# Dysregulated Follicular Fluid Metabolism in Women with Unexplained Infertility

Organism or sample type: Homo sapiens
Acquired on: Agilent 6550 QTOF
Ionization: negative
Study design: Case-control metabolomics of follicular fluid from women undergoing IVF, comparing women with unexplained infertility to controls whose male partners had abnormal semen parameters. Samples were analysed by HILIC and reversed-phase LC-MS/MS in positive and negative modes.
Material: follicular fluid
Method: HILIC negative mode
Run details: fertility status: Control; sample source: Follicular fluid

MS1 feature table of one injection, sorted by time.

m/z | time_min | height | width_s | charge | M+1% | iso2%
385.1673 | 13.17 | 1.0e3 | 15 | - | - | -
213.0208 | 13.21 | 1.1e4 | 14 | 1 | 10 | -
134.8933 | 13.21 | 9.7e3 | 70 | 1 | 13 | 37
247.0361 | 13.21 | 8.1e3 | 17 | - | - | -
325.1832 | 13.21 | 6.2e3 | 19 | 1 | 26 | -
311.1684 | 13.21 | 5.3e3 | 16 | 1 | 21 | -
169.0118 | 13.21 | 4.4e3 | 88 | - | - | -
146.9864 | 13.21 | 3.8e3 | 18 | - | - | -
215.0546 | 13.21 | 3.7e3 | 14 | - | - | -
292.9877 | 13.21 | 3.3e3 | 25 | - | - | -
297.1509 | 13.21 | 3.1e3 | 13 | 1 | 20 | -
147.0275 | 13.21 | 3.1e3 | 19 | - | - | -
133.0646 | 13.21 | 2.4e3 | 12 | - | - | -
157.0121 | 13.21 | 2.3e3 | 12 | - | - | -
369.1714 | 13.21 | 2.2e3 | 16 | - | - | -
465.3564 | 13.21 | 1.9e3 | 12 | - | - | -
467.3723 | 13.21 | 1.7e3 | 12 | - | - | -
158.8454 | 13.21 | 1.7e3 | 14 | - | - | -
367.1215 | 13.21 | 1.7e3 | 41 | 1 | 32 | -
162.0188 | 13.21 | 1.5e3 | 28 | - | - | -
267.0727 | 13.21 | 1.4e3 | 14 | - | - | -
116.9269 | 13.21 | 1.4e3 | 85 | - | - | -
339.1976 | 13.21 | 1.4e3 | 12 | - | - | -
260.9888 | 13.21 | 1.3e3 | 18 | - | - | -
133.0130 | 13.21 | 1.2e3 | 61 | - | - | -
218.9889 | 13.21 | 1.2e3 | 37 | - | - | -
401.0024 | 13.21 | 1.1e3 | 14 | - | - | -
463.3424 | 13.21 | 1.1e3 | 10 | - | - | -
537.4153 | 13.21 | 1.0e3 | 10 | - | - | -
192.9924 | 13.21 | 1.0e3 | 18 | - | - | -
280.9922 | 13.21 | 1.0e3 | 28 | - | - | -
159.0289 | 13.21 | 1.0e3 | 20 | - | - | -
343.9939 | 13.25 | 4.6e4 | 11 | 1 | 13 | -
111.0076 | 13.25 | 3.0e4 | 16 | 1 | 6 | -
174.9467 | 13.25 | 2.4e4 | 14 | 1 | 6 | 10
232.9230 | 13.25 | 1.4e4 | 9 | - | - | -
234.9163 | 13.25 | 1.3e4 | 9 | - | - | -
208.9330 | 13.25 | 1.1e4 | 9 | - | - | -
154.9451 | 13.25 | 8.5e3 | 12 | 1 | 10 | 37
249.0364 | 13.25 | 7.3e3 | 10 | - | - | -
311.2220 | 13.25 | 5.2e3 | 10 | - | - | -
258.9204 | 13.25 | 3.5e3 | 22 | - | - | -
292.8904 | 13.25 | 3.1e3 | 9 | - | - | -
126.0180 | 13.25 | 3.1e3 | 18 | - | - | -
144.0301 | 13.25 | 2.6e3 | 14 | - | - | -
113.0222 | 13.25 | 2.5e3 | 17 | - | - | -
245.0908 | 13.25 | 2.4e3 | 17 | - | - | -
214.9127 | 13.25 | 2.3e3 | 9 | - | - | -
239.0904 | 13.25 | 2.1e3 | 9 | - | - | -
350.0839 | 13.25 | 2.1e3 | 11 | - | - | -
249.0863 | 13.25 | 2.0e3 | 10 | - | - | -
103.9187 | 13.25 | 2.0e3 | 12 | - | - | -
194.9056 | 13.25 | 1.8e3 | 12 | - | - | -
144.0441 | 13.25 | 1.8e3 | 15 | - | - | -
294.8838 | 13.25 | 1.4e3 | 9 | - | - | -
166.8320 | 13.25 | 1.3e3 | 15 | - | - | -
209.9332 | 13.25 | 1.3e3 | 10 | - | - | -
115.9196 | 13.25 | 1.3e3 | 47 | - | - | -
128.0346 | 13.25 | 1.2e3 | 13 | - | - | -
317.0540 | 13.69 | 1.5e3 | 24 | - | - | -
188.9845 | 13.82 | 1.1e3 | 17 | - | - | -
230.0559 | 14.04 | 1.1e3 | 49 | - | - | -
229.0525 | 14.12 | 8.1e3 | 48 | - | - | -
247.0391 | 14.24 | 1.3e3 | 52 | - | - | -
178.0489 | 14.49 | 3.0e3 | 7 | - | - | -
178.0496 | 14.57 | 4.7e3 | 38 | - | - | -
337.0911 | 14.59 | 1.7e3 | 22 | - | - | -
337.0927 | 14.71 | 1.5e3 | 21 | 1 | 29 | -
136.8880 | 14.94 | 2.0e3 | 12 | - | - | -
113.0228 | 15.05 | 1.1e3 | 28 | - | - | -
169.0142 | 15.25 | 1.0e3 | 15 | - | - | -
249.0373 | 15.32 | 1.2e3 | 33 | - | - | -
235.9180 | 15.33 | 1.1e3 | 23 | - | - | -
175.9479 | 15.37 | 1.3e3 | 33 | - | - | -
200.9506 | 15.37 | 1.1e3 | 34 | - | - | -
288.9081 | 15.40 | 1.0e3 | 22 | - | - | -
248.9732 | 15.47 | 1.1e3 | 31 | - | - | -
312.9050 | 15.49 | 1.4e3 | 51 | - | - | -
432.0132 | 15.59 | 1.2e3 | 57 | - | - | -
252.9237 | 15.60 | 1.1e3 | 18 | - | - | -
116.9271 | 15.92 | 1.2e3 | 64 | - | - | -
417.0724 | 15.98 | 1.3e3 | 37 | 1 | 36 | -
314.8977 | 15.98 | 1.1e3 | 9 | - | - | -
356.9861 | 15.98 | 1.0e3 | 12 | - | - | -
236.9142 | 16.02 | 4.0e3 | 50 | - | - | -
112.0121 | 16.02 | 1.1e3 | 49 | - | - | -
175.9486 | 16.07 | 2.0e3 | 45 | - | - | -
116.9238 | 16.07 | 1.1e3 | 10 | - | - | -
169.0144 | 16.07 | 1.0e3 | 19 | - | - | -
311.1675 | 16.08 | 3.3e3 | 63 | 1 | 30 | -
325.1825 | 16.10 | 2.8e3 | 63 | 1 | 26 | -
115.9194 | 16.10 | 2.0e3 | 56 | - | - | -
274.8802 | 16.10 | 1.7e3 | 55 | - | - | -
202.9997 | 16.10 | 1.5e3 | 67 | - | - | -
250.9940 | 16.10 | 1.3e3 | 35 | - | - | -
113.0233 | 16.10 | 1.1e3 | 49 | - | - | -
174.9473 | 16.14 | 2.3e4 | 69 | - | - | -
134.8921 | 16.14 | 1.0e4 | 113 | 1 | 14 | 37
235.9181 | 16.14 | 3.0e3 | 44 | - | - | -
194.9046 | 16.14 | 2.5e3 | 68 | 1 | 18 | -
